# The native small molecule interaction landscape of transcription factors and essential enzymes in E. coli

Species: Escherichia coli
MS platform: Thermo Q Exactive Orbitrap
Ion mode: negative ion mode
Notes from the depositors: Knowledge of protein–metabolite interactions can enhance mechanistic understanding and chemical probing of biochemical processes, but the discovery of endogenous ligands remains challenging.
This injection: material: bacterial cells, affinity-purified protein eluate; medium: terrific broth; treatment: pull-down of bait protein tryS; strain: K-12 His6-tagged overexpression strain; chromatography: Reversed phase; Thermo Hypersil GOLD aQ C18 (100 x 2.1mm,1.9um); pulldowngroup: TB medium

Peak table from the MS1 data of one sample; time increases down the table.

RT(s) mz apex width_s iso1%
55 177.076 1.3e5 5 -
55 160.060 1.2e5 5 -
55 267.108 1.1e5 5 -
56 198.040 1.3e5 5 -
56 231.087 1.3e5 5 -
56 279.108 1.3e5 5 -
56 191.055 1.2e5 5 -
56 126.018 1.2e5 6 -
56 138.018 1.2e5 7 -
56 178.906 1.1e5 5 -
56 249.098 1.1e5 6 -
56 219.087 9.7e4 5 -
56 169.050 9.0e4 5 -
56 184.061 8.6e4 5 -
57 227.092 1.1e5 5 -
57 168.029 1.1e5 5 -
58 140.107 1.3e5 9 -
58 259.119 1.2e5 5 -
58 203.092 1.2e5 6 -
58 111.007 9.2e4 6 -
64 124.982 1.3e5 17 -
69 621.814 1.3e5 7 -
71 135.065 1.4e5 57 -
71 606.780 9.7e4 6 -
72 399.883 1.2e5 8 -
72 460.842 1.0e5 8 -
72 304.900 9.7e4 20 -
72 489.852 9.4e4 9 -
73 208.920 1.2e5 12 -
73 199.954 1.1e5 14 -
73 147.065 8.4e4 39 -
73 343.879 7.6e4 8 -
75 222.915 1.3e5 14 -
75 132.866 9.2e4 7 -
75 203.986 8.0e4 14 -
75 179.091 5.5e4 14 -
76 125.899 1.3e5 8 -
76 449.843 1.3e5 13 -
76 158.943 1.3e5 34 -
77 255.943 7.9e4 8 -
77 305.919 7.8e4 13 -
77 313.917 6.5e4 11 -
78 145.086 6.9e4 57 -
78 119.034 6.7e4 52 -
78 323.882 6.2e4 6 -
79 190.943 5.9e4 14 -
79 1248.578 5.3e4 10 -
79 340.909 4.5e4 14 -
81 568.831 5.1e4 10 -
81 110.035 5.0e4 18 -
82 112.039 5.1e4 392 -
82 456.802 4.2e4 27 -
82 165.055 3.6e4 368 -
83 133.049 8.7e4 43 -
83 390.831 6.7e4 27 -
83 111.007 4.0e4 357 -
83 123.007 4.0e4 367 -
83 324.859 3.6e4 30 -
83 138.909 3.3e4 36 -
84 223.118 2.8e4 26 -
85 122.031 3.4e4 63 -
85 172.105 2.8e4 325 -
89 244.874 1.0e5 41 -
89 284.867 9.6e4 35 -
89 238.928 2.5e4 9 -
89 128.009 2.4e4 11 -
89 959.664 2.2e4 12 -
90 217.071 4.9e4 15 -
90 350.838 4.8e4 26 -
90 203.055 3.8e4 22 -
90 118.941 2.7e4 57 -
90 229.071 2.5e4 21 -
93 214.108 1.3e5 14 -
93 125.899 1.3e5 12 -
93 277.129 9.7e4 15 -
93 127.896 5.5e4 24 -
93 219.087 4.7e4 20 -
93 245.102 4.4e4 20 -
93 261.134 3.6e4 9 -
93 247.082 3.3e4 15 -
93 218.895 3.3e4 31 -
93 906.684 2.8e4 16 -
93 136.961 2.8e4 29 -
94 178.902 1.3e5 45 -
94 156.920 6.2e4 55 -
94 198.040 5.9e4 14 -
94 259.118 4.8e4 26 -
94 289.129 4.5e4 19 -
94 168.029 3.1e4 13 -
94 135.944 3.1e4 13 -
94 146.045 2.8e4 67 -
94 241.975 2.3e4 15 -
94 1248.579 2.3e4 10 -
94 273.097 2.3e4 11 -
94 149.063 1.9e4 11 -
95 111.019 5.5e4 366 -
95 202.071 1.9e4 11 -
96 126.091 4.3e4 20 -
96 192.960 3.3e4 293 -
96 257.239 2.1e4 14 -
98 170.081 1.2e5 19 -
98 228.123 2.4e4 10 -
98 792.742 2.1e4 12 -
100 125.899 6.2e4 10 -
101 152.034 4.8e4 25 -
101 190.980 2.1e4 212 -
103 165.091 1.8e4 146 -
103 214.942 1.7e4 14 -
104 209.081 1.9e4 13 -
105 779.729 3.0e4 11 -
105 799.725 2.3e4 10 -
105 174.949 2.2e4 198 -
105 118.028 2.1e4 283 -
106 640.779 3.5e4 18 -
106 832.713 2.7e4 10 -
106 852.708 2.3e4 8 -
108 946.663 5.3e4 20 -
108 620.783 4.4e4 17 -
108 673.765 3.7e4 19 -
108 746.744 3.2e4 8 -
108 885.692 2.7e4 9 -
109 355.872 4.7e4 18 -
109 693.761 4.3e4 13 -
109 726.747 4.1e4 10 -
109 567.800 2.8e4 17 -
109 1052.627 2.7e4 13 -
109 137.034 2.4e4 287 -
109 905.690 1.8e4 5 -
110 840.698 5.5e4 24 -
110 734.734 5.2e4 27 -
110 375.868 4.9e4 22 -
110 418.857 2.8e4 31 -
112 456.834 1.3e5 28 -
112 284.898 1.0e5 28 -
112 408.854 7.7e4 25 -
112 562.798 6.8e4 36 -
112 500.824 2.3e4 28 -
112 342.883 2.0e4 22 -
112 346.852 2.0e4 97 -
112 701.749 1.8e4 20 -
112 117.045 1.5e4 72 -
113 628.770 8.5e4 29 -
113 206.928 7.1e4 26 -
113 383.855 2.0e4 13 -
113 1381.968 1.9e4 74 -
113 271.228 1.8e4 99 -
114 378.865 3.9e4 28 -
114 472.808 3.4e4 24 -
114 469.823 1.7e4 13 -
114 215.009 1.6e4 37 -
114 496.826 1.5e4 18 -
114 270.888 1.4e4 9 -
115 182.930 1.2e5 27 -
115 272.900 7.0e4 23 -
115 312.893 5.0e4 26 -
115 180.931 3.6e4 19 -
115 668.762 3.1e4 19 -
115 312.875 2.7e4 20 -
115 484.829 2.3e4 38 -
115 754.730 1.9e4 17 -
115 524.822 1.7e4 32 -
115 201.149 1.4e4 10 -
115 229.071 1.4e4 10 -
117 522.805 9.1e4 34 -
117 220.886 7.9e4 23 -
117 366.843 7.3e4 23 -
117 326.851 6.6e4 24 -
117 160.948 6.2e4 37 -
117 432.815 5.8e4 26 -
117 206.911 3.5e4 26 -
117 538.779 3.5e4 31 -
117 166.935 2.5e4 24 -
117 386.845 1.7e4 80 -
117 140.938 1.6e4 9 -
117 709.736 1.4e4 15 -
118 644.744 3.5e4 26 -
118 856.671 3.3e4 18 -
118 648.767 2.5e4 26 -
118 681.752 2.5e4 24 -
118 636.757 1.9e4 15 -
118 363.860 1.9e4 17 -
118 689.739 1.4e4 9 -
119 962.636 2.4e4 33 -
119 150.063 2.0e4 129 -
119 260.848 1.5e4 12 -
120 200.941 8.8e4 33 -
120 260.879 8.3e4 24 -
120 156.951 5.1e4 28 -
120 288.895 3.5e4 27 -
120 125.899 2.2e4 10 -
120 168.029 1.4e4 9 -
122 137.096 1.5e4 6 -
122 211.170 1.5e4 36 -
122 293.175 1.4e4 63 -
123 184.946 2.5e4 29 -
123 194.876 2.0e4 27 -
123 256.861 1.4e4 29 -
123 285.134 1.2e4 6 -
123 222.885 1.1e4 10 -
124 149.080 1.4e4 22 -
